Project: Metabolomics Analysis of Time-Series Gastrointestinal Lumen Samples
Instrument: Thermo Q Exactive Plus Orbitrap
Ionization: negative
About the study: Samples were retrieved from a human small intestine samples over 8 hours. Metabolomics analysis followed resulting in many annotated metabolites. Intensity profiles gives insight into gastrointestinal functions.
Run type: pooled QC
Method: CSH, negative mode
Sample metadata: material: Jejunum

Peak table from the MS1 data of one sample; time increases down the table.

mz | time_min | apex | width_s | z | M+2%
933.7241 | 11.75 | 2.8e5 | 5 | - | -
892.6808 | 11.75 | 2.0e5 | 2 | - | -
245.0673 | 11.75 | 1.7e5 | 5 | - | -
298.1291 | 11.76 | 5.8e5 | 14 | - | -
578.4154 | 11.76 | 2.9e5 | 2 | - | -
294.1786 | 11.76 | 2.6e5 | 2 | - | -
274.1804 | 11.76 | 2.2e5 | 8 | - | -
352.2119 | 11.76 | 2.2e5 | 3 | - | -
266.0457 | 11.76 | 9.8e4 | 9 | - | -
144.1096 | 11.76 | 1.7e5 | 2 | - | -
186.0383 | 11.76 | 1.7e5 | 5 | - | -
236.9704 | 11.77 | 5.2e5 | 217 | - | -
359.1522 | 11.77 | 3.4e5 | 9 | - | -
383.1735 | 11.77 | 2.9e5 | 8 | - | -
166.0315 | 11.78 | 9.6e5 | 21 | - | -
262.9754 | 11.78 | 2.7e5 | 6 | - | -
316.1032 | 11.79 | 5.7e5 | 8 | - | -
269.0875 | 11.79 | 4.7e5 | 6 | - | -
126.0909 | 11.79 | 3.9e5 | 14 | - | -
330.9626 | 11.79 | 2.1e5 | 5 | - | -
341.1267 | 11.79 | 1.8e5 | 7 | - | -
209.0659 | 11.79 | 1.7e5 | 5 | - | -
188.9703 | 11.79 | 9.5e4 | 7 | - | -
344.9782 | 11.79 | 5.1e5 | 14 | - | -
135.0344 | 11.79 | 2.7e5 | 14 | - | -
212.9262 | 11.79 | 2.4e5 | 2 | - | -
240.1050 | 11.79 | 2.4e5 | 7 | - | -
356.2796 | 11.79 | 2.2e5 | 9 | - | -
211.2267 | 11.79 | 2.2e5 | 3 | - | -
277.0274 | 11.79 | 1.6e5 | 10 | - | -
141.0089 | 11.80 | 3.4e5 | 30 | - | -
210.0585 | 11.80 | 3.4e5 | 24 | - | -
372.2743 | 11.80 | 2.1e5 | 2 | - | -
482.9842 | 11.80 | 2.0e5 | 3 | - | -
233.1539 | 11.80 | 1.4e5 | 10 | - | -
198.0581 | 11.81 | 2.8e5 | 10 | - | -
256.0821 | 11.82 | 3.3e5 | 9 | - | -
141.0474 | 11.82 | 3.2e5 | 4 | - | -
163.1114 | 11.82 | 2.5e5 | 10 | - | -
225.1097 | 11.82 | 2.4e5 | 8 | - | -
287.1968 | 11.82 | 1.6e5 | 5 | - | -
391.4327 | 11.82 | 1.5e5 | 8 | - | -
126.9970 | 11.82 | 1.1e5 | 5 | - | -
507.3729 | 11.82 | 6.0e5 | 21 | 1 | -
140.9847 | 11.82 | 4.0e5 | 8 | - | -
159.1012 | 11.82 | 2.7e5 | 5 | - | -
157.0855 | 11.82 | 2.7e5 | 9 | - | -
212.0517 | 11.82 | 2.6e5 | 15 | - | -
412.9656 | 11.82 | 1.8e5 | 4 | - | -
468.9687 | 11.82 | 1.7e5 | 8 | - | -
357.2825 | 11.82 | 1.5e5 | 4 | - | -
141.0218 | 11.83 | 3.4e5 | 15 | - | -
300.1254 | 11.83 | 2.0e5 | 4 | - | -
363.2563 | 11.84 | 3.1e5 | 4 | - | -
391.3172 | 11.84 | 2.3e5 | 9 | - | -
445.3527 | 11.84 | 1.7e5 | 6 | - | -
492.3608 | 11.85 | 4.8e5 | 14 | - | -
450.3136 | 11.85 | 2.4e5 | 14 | - | -
417.3210 | 11.85 | 2.0e5 | 4 | - | -
778.5934 | 11.85 | 1.8e5 | 4 | - | -
941.7830 | 11.85 | 1.7e5 | 7 | - | -
672.4138 | 11.85 | 1.6e5 | 5 | - | -
143.0698 | 11.85 | 1.6e5 | 3 | - | -
403.3054 | 11.85 | 1.5e5 | 4 | - | -
141.0243 | 11.85 | 1.3e5 | 11 | - | -
417.3036 | 11.85 | 9.3e4 | 9 | - | -
159.9742 | 11.86 | 2.9e5 | 7 | - | -
336.9632 | 11.86 | 2.1e5 | 4 | - | -
394.2620 | 11.86 | 2.0e5 | 2 | - | -
426.9320 | 11.86 | 1.7e5 | 3 | - | -
276.9420 | 11.86 | 1.6e5 | 3 | - | -
115.9192 | 11.86 | 1.6e5 | 3 | - | -
254.9601 | 11.88 | 4.0e5 | 10 | - | -
379.2671 | 11.88 | 3.9e5 | 29 | - | -
483.3261 | 11.88 | 3.4e5 | 3 | - | -
430.9677 | 11.88 | 1.9e5 | 3 | - | -
481.3292 | 11.88 | 5.0e5 | 23 | - | -
620.4626 | 11.88 | 1.6e5 | 6 | - | -
440.9477 | 11.88 | 1.6e5 | 7 | - | -
137.0260 | 11.89 | 2.3e5 | 14 | - | -
347.0101 | 11.89 | 1.7e5 | 13 | - | -
409.2436 | 11.89 | 1.2e5 | 13 | - | -
148.1117 | 11.90 | 1.5e5 | 2 | - | -
469.2643 | 11.91 | 3.4e5 | 16 | 1 | -
262.0202 | 11.92 | 2.1e5 | 6 | - | -
272.0951 | 11.92 | 1.9e5 | 2 | - | -
1002.8066 | 11.93 | 2.1e5 | 4 | - | -
821.6400 | 11.93 | 1.6e5 | 7 | - | -
116.9270 | 11.93 | 1.4e5 | 7 | - | -
482.9846 | 11.94 | 1.6e5 | 3 | - | -
213.1336 | 11.95 | 1.7e5 | 8 | - | -
445.2204 | 11.95 | 2.2e5 | 5 | - | -
239.1257 | 11.95 | 1.4e5 | 5 | - | -
248.9963 | 11.96 | 1.3e5 | 6 | - | -
215.0811 | 11.96 | 1.1e5 | 9 | - | -
212.0448 | 11.97 | 1.5e5 | 3 | - | -
235.9785 | 11.97 | 1.1e5 | 3 | - | -
212.0960 | 11.98 | 2.2e5 | 10 | - | -
137.0259 | 11.98 | 1.9e5 | 3 | - | -
140.9853 | 11.99 | 3.2e5 | 6 | - | -
620.4628 | 11.99 | 2.0e5 | 5 | - | -
306.9547 | 11.99 | 1.4e5 | 6 | - | -
403.3055 | 11.99 | 1.4e5 | 5 | - | -
332.2696 | 11.99 | 1.4e5 | 4 | - | -
391.1494 | 11.99 | 1.3e5 | 10 | - | -
210.9306 | 12.00 | 1.5e5 | 3 | - | -
215.0813 | 12.00 | 1.3e5 | 4 | - | -
141.0218 | 12.01 | 2.4e5 | 12 | - | -
304.2108 | 12.01 | 1.7e5 | 14 | - | -
441.2798 | 12.01 | 1.4e5 | 5 | - | -
337.2352 | 12.02 | 3.5e5 | 43 | - | -
1001.8042 | 12.02 | 3.0e5 | 12 | - | -
363.2563 | 12.02 | 2.2e5 | 4 | - | -
941.7830 | 12.02 | 2.2e5 | 3 | 1 | -
497.0005 | 12.02 | 1.5e5 | 2 | - | -
819.6381 | 12.03 | 5.3e5 | 18 | 1 | -
1073.8425 | 12.03 | 3.5e5 | 2 | 1 | -
365.2661 | 12.03 | 3.3e5 | 13 | - | -
892.6800 | 12.03 | 3.3e5 | 2 | - | -
891.6771 | 12.03 | 3.1e5 | 3 | - | -
885.9346 | 12.03 | 2.7e5 | 2 | 1 | -
777.5905 | 12.03 | 2.7e5 | 6 | - | -
705.5512 | 12.03 | 2.6e5 | 8 | 1 | -
578.4157 | 12.03 | 2.3e5 | 2 | - | -
416.9523 | 12.03 | 1.9e5 | 3 | - | -
533.4052 | 12.03 | 1.7e5 | 5 | - | -
224.0223 | 12.04 | 2.1e5 | 3 | - | -
213.1346 | 12.04 | 1.6e5 | 6 | - | -
211.2264 | 12.04 | 2.6e5 | 6 | - | -
265.1471 | 12.05 | 1.6e5 | 6 | - | -
213.0145 | 12.05 | 1.5e5 | 7 | - | -
482.3321 | 12.07 | 1.7e5 | 9 | - | -
141.0460 | 12.07 | 2.9e5 | 21 | - | -
1002.8071 | 12.07 | 2.7e5 | 4 | 1 | -
1117.8926 | 12.07 | 2.1e5 | 2 | 1 | -
934.7267 | 12.07 | 1.8e5 | 10 | - | -
1013.8234 | 12.07 | 1.8e5 | 8 | - | -
821.6397 | 12.07 | 1.6e5 | 3 | - | -
1057.8714 | 12.09 | 1.4e5 | 12 | - | -
1055.8696 | 12.10 | 2.7e5 | 16 | - | -
282.2511 | 12.10 | 1.5e5 | 5 | - | -
1014.8253 | 12.10 | 1.9e5 | 8 | - | -
551.0310 | 12.10 | 1.6e5 | 3 | - | -
391.4272 | 12.10 | 1.4e5 | 6 | - | -
373.0458 | 12.13 | 1.2e5 | 6 | - | -
417.3211 | 12.13 | 2.5e5 | 11 | - | -
129.0542 | 12.13 | 2.3e5 | 2 | - | -
417.3039 | 12.13 | 1.1e5 | 18 | - | -
1073.8431 | 12.14 | 2.6e5 | 6 | 1 | -
212.0960 | 12.14 | 2.4e5 | 7 | - | -
927.9827 | 12.14 | 1.9e5 | 4 | - | -
156.9797 | 12.14 | 1.4e5 | 5 | - | -
192.9572 | 12.16 | 1.7e5 | 5 | - | -
198.0513 | 12.16 | 1.1e5 | 5 | - | -
135.0344 | 12.16 | 2.6e5 | 8 | - | -
212.9262 | 12.17 | 2.2e5 | 7 | - | -
212.0517 | 12.17 | 2.0e5 | 8 | - | -
213.1354 | 12.18 | 1.5e5 | 8 | - | -
1056.8723 | 12.19 | 2.0e5 | 12 | - | -
1115.8908 | 12.19 | 4.6e5 | 11 | 1 | 47
212.0995 | 12.19 | 1.7e5 | 4 | - | -
620.4633 | 12.19 | 1.6e5 | 3 | - | -
269.2480 | 12.19 | 1.3e5 | 4 | - | -
820.6407 | 12.22 | 1.5e5 | 3 | - | -
220.0190 | 12.22 | 1.7e5 | 10 | - | -
213.0225 | 12.24 | 1.4e5 | 5 | - | -
284.2668 | 12.25 | 5.5e5 | 41 | - | -
370.2427 | 12.25 | 3.0e5 | 20 | - | -
333.2622 | 12.25 | 2.5e5 | 27 | - | -
212.0518 | 12.25 | 1.8e5 | 9 | - | -
204.9394 | 12.26 | 1.2e5 | 2 | - | -
181.0526 | 12.27 | 1.3e5 | 4 | - | -
157.1219 | 12.29 | 9.8e5 | 46 | - | -
172.0965 | 12.29 | 3.2e5 | 32 | - | -
171.1377 | 12.29 | 3.9e5 | 38 | - | -
211.2266 | 12.29 | 2.4e5 | 5 | - | -
352.2121 | 12.29 | 2.3e5 | 13 | - | -
255.1527 | 12.29 | 1.8e5 | 2 | - | -
312.1713 | 12.29 | 1.6e5 | 3 | - | -
334.1059 | 12.29 | 1.3e5 | 6 | - | -
370.2584 | 12.29 | 1.3e5 | 5 | - | -
213.0143 | 12.30 | 1.7e5 | 2 | - | -
203.0313 | 12.30 | 1.3e5 | 4 | - | -
121.0279 | 12.31 | 3.4e5 | 31 | - | -
215.0809 | 12.31 | 1.4e5 | 4 | - | -
285.9991 | 12.31 | 1.1e5 | 6 | - | -
158.1254 | 12.32 | 1.5e5 | 5 | - | -
221.1536 | 12.32 | 1.4e5 | 8 | - | -
311.1678 | 12.32 | 9.0e5 | 35 | - | -
325.1833 | 12.32 | 7.7e5 | 36 | 1 | -
171.1013 | 12.32 | 5.3e5 | 45 | - | -
225.1096 | 12.32 | 3.6e5 | 35 | - | -
297.1521 | 12.32 | 3.4e5 | 35 | - | -
439.2824 | 12.32 | 2.9e5 | 12 | - | -
240.1596 | 12.32 | 2.0e5 | 4 | - | -
389.2896 | 12.32 | 1.8e5 | 4 | - | -
1371.1332 | 12.32 | 1.6e5 | 6 | 1 | -
348.2301 | 12.32 | 1.5e5 | 5 | - | -
269.2479 | 12.32 | 1.3e5 | 12 | - | -
421.2980 | 12.32 | 1.2e5 | 9 | - | -
820.6420 | 12.32 | 1.2e5 | 4 | - | -
290.1753 | 12.33 | 2.3e5 | 13 | - | -
144.1096 | 12.33 | 1.8e5 | 9 | - | -
411.2868 | 12.34 | 2.3e5 | 3 | - | -
328.1675 | 12.34 | 1.4e5 | 4 | - | -
204.9394 | 12.34 | 1.0e5 | 6 | - | -
199.1693 | 12.35 | 2.4e5 | 8 | - | -
123.0106 | 12.35 | 2.3e5 | 22 | - | -
508.3737 | 12.35 | 1.5e5 | 6 | - | -
213.1354 | 12.35 | 1.4e5 | 3 | - | -
409.3049 | 12.35 | 1.2e5 | 22 | - | -
150.0004 | 12.36 | 1.3e5 | 4 | - | -
212.0960 | 12.36 | 2.6e5 | 21 | - | -
212.0483 | 12.36 | 2.0e5 | 6 | - | -
425.3374 | 12.36 | 1.3e5 | 6 | - | -
394.2857 | 12.38 | 5.1e5 | 57 | - | -
356.2797 | 12.38 | 3.4e5 | 37 | - | -
174.1122 | 12.38 | 1.6e5 | 5 | - | -
357.2825 | 12.39 | 1.7e5 | 4 | - | -
364.9776 | 12.39 | 1.3e5 | 5 | - | -
287.1968 | 12.39 | 1.3e5 | 11 | - | -
304.2083 | 12.39 | 1.5e5 | 3 | - | -
129.0906 | 12.41 | 3.5e5 | 34 | - | -
129.0542 | 12.41 | 2.4e5 | 29 | - | -
266.9623 | 12.41 | 1.8e5 | 25 | - | -
274.1804 | 12.42 | 3.0e5 | 23 | - | -
265.1472 | 12.42 | 1.7e5 | 3 | - | -
393.1705 | 12.42 | 1.6e5 | 2 | - | -
354.2640 | 12.42 | 1.6e5 | 3 | - | -
212.0211 | 12.43 | 6.3e5 | 5 | - | -
372.2744 | 12.43 | 2.7e5 | 24 | - | -
212.0926 | 12.44 | 4.0e5 | 36 | - | -
212.0518 | 12.44 | 2.4e5 | 5 | - | -
196.0239 | 12.44 | 1.9e5 | 9 | - | -
297.2425 | 12.44 | 1.4e5 | 6 | - | -
1370.1315 | 12.44 | 1.4e5 | 3 | - | -
183.0318 | 12.44 | 1.4e5 | 3 | - | -
137.0342 | 12.44 | 1.3e5 | 3 | - | -
119.9454 | 12.44 | 1.2e5 | 4 | - | -
339.1989 | 12.44 | 1.3e5 | 5 | - | -
140.1066 | 12.44 | 1.2e5 | 25 | - | -
125.0417 | 12.45 | 1.1e5 | 3 | - | -
233.1539 | 12.46 | 1.5e5 | 4 | - | -
135.0344 | 12.47 | 2.1e5 | 6 | - | -
411.2870 | 12.47 | 1.9e5 | 13 | - | -
215.0809 | 12.47 | 1.2e5 | 2 | - | -
199.0440 | 12.47 | 1.2e5 | 7 | - | -
226.1437 | 12.47 | 1.2e5 | 8 | - | -
227.2007 | 12.47 | 2.1e5 | 14 | - | -
151.0386 | 12.47 | 2.0e5 | 9 | - | -
282.9748 | 12.47 | 1.7e5 | 4 | - | -
268.1158 | 12.48 | 1.2e5 | 3 | - | -
132.0552 | 12.48 | 1.1e5 | 27 | - | -
239.0888 | 12.48 | 9.2e4 | 26 | - | -
118.0283 | 12.49 | 2.4e5 | 36 | - | -
184.0965 | 12.49 | 1.5e5 | 17 | - | -
119.9454 | 12.49 | 1.3e5 | 3 | - | -
207.1378 | 12.49 | 1.2e5 | 3 | - | -
240.9823 | 12.49 | 1.2e5 | 6 | - | -
135.0343 | 12.50 | 2.0e5 | 4 | - | -
236.1043 | 12.50 | 1.6e5 | 7 | - | -
238.9469 | 12.50 | 1.5e5 | 2 | - | -
287.9682 | 12.50 | 1.3e5 | 5 | - | -
179.0731 | 12.50 | 1.2e5 | 2 | - | -
511.0159 | 12.50 | 1.0e5 | 8 | - | -
347.0103 | 12.50 | 9.8e4 | 5 | - | -
212.9265 | 12.50 | 2.0e5 | 11 | - | -
135.0436 | 12.50 | 1.4e5 | 7 | - | -
211.2261 | 12.51 | 2.2e5 | 12 | - | -
232.1695 | 12.51 | 1.5e5 | 11 | - | -
186.1124 | 12.53 | 6.5e5 | 38 | - | -
157.0855 | 12.53 | 4.5e5 | 38 | - | -
322.0212 | 12.53 | 3.2e5 | 23 | - | -
143.9899 | 12.53 | 1.9e5 | 19 | - | -
242.1751 | 12.53 | 1.1e5 | 14 | - | -
279.2321 | 12.53 | 1.0e5 | 13 | - | -
304.2080 | 12.54 | 1.2e5 | 4 | - | -
409.2902 | 12.54 | 6.6e5 | 26 | - | -
212.0137 | 12.54 | 6.6e5 | 5 | - | -
280.9776 | 12.54 | 4.2e5 | 16 | - | -
263.9491 | 12.54 | 3.1e5 | 22 | - | -
375.1779 | 12.54 | 2.1e5 | 4 | - | -
241.0186 | 12.54 | 1.8e5 | 8 | - | -
213.1332 | 12.54 | 1.4e5 | 21 | - | -
287.1140 | 12.54 | 1.4e5 | 3 | - | -
241.2164 | 12.54 | 1.2e5 | 6 | - | -
364.2249 | 12.54 | 1.1e5 | 4 | - | -
373.3131 | 12.54 | 9.4e4 | 8 | - | -
115.0749 | 12.55 | 1.5e5 | 6 | - | -
317.9756 | 12.55 | 1.1e5 | 5 | - | -
135.0343 | 12.56 | 2.3e5 | 5 | - | -
137.0260 | 12.56 | 2.1e5 | 8 | - | -
138.0181 | 12.56 | 1.4e5 | 7 | - | -
262.0665 | 12.56 | 1.2e5 | 12 | - | -
214.0801 | 12.57 | 7.4e5 | 4 | 1 | -
304.9949 | 12.57 | 9.6e4 | 5 | - | -
435.3302 | 12.58 | 1.3e5 | 7 | - | -
171.0185 | 12.58 | 1.1e5 | 6 | - | -
406.9234 | 12.58 | 1.0e5 | 13 | - | -
121.0279 | 12.59 | 3.5e5 | 16 | - | -
427.0172 | 12.59 | 1.1e5 | 12 | - | -
212.0198 | 12.60 | 1.0e6 | 4 | 1 | -
338.9361 | 12.60 | 1.3e5 | 9 | - | -
263.0120 | 12.60 | 1.0e5 | 7 | - | -
198.9743 | 12.61 | 1.8e5 | 13 | - | -
435.3406 | 12.61 | 2.3e5 | 19 | - | -
324.9207 | 12.61 | 1.2e5 | 17 | - | -
341.1264 | 12.61 | 9.8e4 | 16 | - | -
410.2927 | 12.62 | 1.7e5 | 10 | - | -
212.1271 | 12.63 | 7.9e5 | 6 | - | -
118.9680 | 12.63 | 3.2e5 | 24 | - | -
116.9709 | 12.64 | 6.5e5 | 52 | - | -
383.1737 | 12.64 | 1.4e5 | 5 | - | -
160.0964 | 12.64 | 1.7e5 | 4 | - | -
185.1169 | 12.64 | 1.3e5 | 4 | - | -
254.1000 | 12.64 | 1.0e5 | 11 | - | -
370.0326 | 12.65 | 1.6e5 | 4 | - | -
213.0891 | 12.65 | 1.6e5 | 6 | - | -
241.1054 | 12.65 | 1.4e5 | 6 | - | -
226.0896 | 12.66 | 5.3e5 | 31 | - | -
159.1012 | 12.66 | 4.3e5 | 31 | - | -
131.0698 | 12.66 | 1.9e5 | 4 | - | -
492.3605 | 12.66 | 1.3e5 | 3 | - | -
305.9861 | 12.66 | 1.3e5 | 3 | - | -
265.9460 | 12.66 | 1.1e5 | 3 | - | -
236.9762 | 12.67 | 2.8e5 | 5 | - | -
270.9418 | 12.67 | 2.3e5 | 20 | - | -
240.9775 | 12.67 | 2.3e5 | 8 | - | -
334.9494 | 12.67 | 2.2e5 | 11 | - | -
331.2665 | 12.67 | 2.0e5 | 3 | - | -
416.9524 | 12.67 | 1.8e5 | 3 | - | -
252.9464 | 12.67 | 1.2e5 | 7 | - | -
402.9365 | 12.67 | 1.2e5 | 3 | - | -
286.1108 | 12.68 | 7.7e5 | 33 | - | -
346.0656 | 12.68 | 5.4e5 | 6 | - | -
213.9251 | 12.68 | 4.0e5 | 24 | - | -
173.1169 | 12.68 | 4.0e5 | 6 | - | -
145.0855 | 12.68 | 3.3e5 | 6 | - | -
294.9861 | 12.68 | 3.3e5 | 6 | - | -
136.9897 | 12.68 | 3.0e5 | 11 | - | -
312.0128 | 12.68 | 2.8e5 | 4 | - | -
220.0191 | 12.68 | 2.5e5 | 4 | - | -
286.0353 | 12.68 | 1.9e5 | 5 | - | -
183.0317 | 12.68 | 1.9e5 | 5 | - | -
215.0035 | 12.69 | 3.1e5 | 3 | - | -
121.0279 | 12.69 | 2.9e5 | 3 | - | -
134.0457 | 12.69 | 2.8e5 | 5 | - | -
240.1051 | 12.69 | 1.6e5 | 6 | - | -
285.9990 | 12.69 | 1.5e5 | 4 | - | -
187.0963 | 12.69 | 1.5e5 | 5 | - | -
146.0233 | 12.69 | 1.2e5 | 5 | - | -
212.1335 | 12.69 | 8.8e5 | 5 | - | -
230.0481 | 12.69 | 7.8e5 | 4 | - | -
348.9650 | 12.69 | 3.7e5 | 18 | - | -
202.9862 | 12.69 | 3.1e5 | 4 | - | -
158.9376 | 12.69 | 3.0e5 | 2 | - | -
273.9779 | 12.69 | 2.5e5 | 2 | - | -
498.9553 | 12.69 | 1.3e5 | 1 | - | -
297.9970 | 12.69 | 1.3e5 | 3 | - | -
194.9875 | 12.70 | 7.0e5 | 2 | - | -
446.0272 | 12.70 | 6.5e5 | 2 | - | -
403.0199 | 12.70 | 5.8e5 | 2 | - | -
485.0229 | 12.70 | 5.3e5 | 2 | - | -
262.9753 | 12.70 | 5.1e5 | 2 | - | -
444.9835 | 12.70 | 5.0e5 | 2 | - | -
362.9808 | 12.70 | 5.0e5 | 33 | - | -
448.9956 | 12.70 | 4.6e5 | 2 | - | -
176.9589 | 12.70 | 4.5e5 | 2 | - | -
321.0172 | 12.70 | 4.4e5 | 2 | - | -
317.9757 | 12.70 | 4.3e5 | 2 | - | -
526.9862 | 12.70 | 3.9e5 | 3 | - | -
567.0265 | 12.70 | 3.8e5 | 1 | - | -
171.0261 | 12.70 | 3.7e5 | 2 | - | -
269.0876 | 12.70 | 3.6e5 | 6 | - | -
430.9679 | 12.70 | 3.4e5 | 6 | - | -
142.9945 | 12.70 | 3.1e5 | 2 | - | -
218.0054 | 12.70 | 2.8e5 | 2 | - | -
284.9897 | 12.70 | 2.4e5 | 2 | - | -
482.9831 | 12.70 | 2.3e5 | 2 | - | -
364.9777 | 12.70 | 2.2e5 | 6 | - | -
512.9710 | 12.70 | 2.0e5 | 2 | - | -
258.0793 | 12.70 | 1.8e5 | 4 | - | -
185.0415 | 12.70 | 9.7e4 | 5 | - | -
316.1033 | 12.71 | 9.4e5 | 4 | - | -
591.0236 | 12.71 | 9.1e5 | 2 | - | -
298.1291 | 12.71 | 8.0e5 | 4 | - | -
577.0080 | 12.71 | 8.0e5 | 1 | - | -
545.0143 | 12.71 | 7.7e5 | 2 | - | -
675.0226 | 12.71 | 6.4e5 | 2 | - | -
480.9852 | 12.71 | 5.9e5 | 2 | - | -
497.0007 | 12.71 | 5.3e5 | 3 | - | -
154.9947 | 12.71 | 3.7e5 | 3 | - | -
272.0953 | 12.71 | 3.3e5 | 5 | - | -
366.9924 | 12.71 | 3.2e5 | 2 | - | -
646.9898 | 12.71 | 2.6e5 | 2 | - | -
125.0417 | 12.71 | 1.6e5 | 5 | - | -
318.9730 | 12.71 | 1.6e5 | 2 | - | -
226.0535 | 12.71 | 1.0e5 | 9 | - | -
212.0201 | 12.71 | 1.0e6 | 7 | - | -
511.0159 | 12.71 | 9.1e5 | 3 | - | -
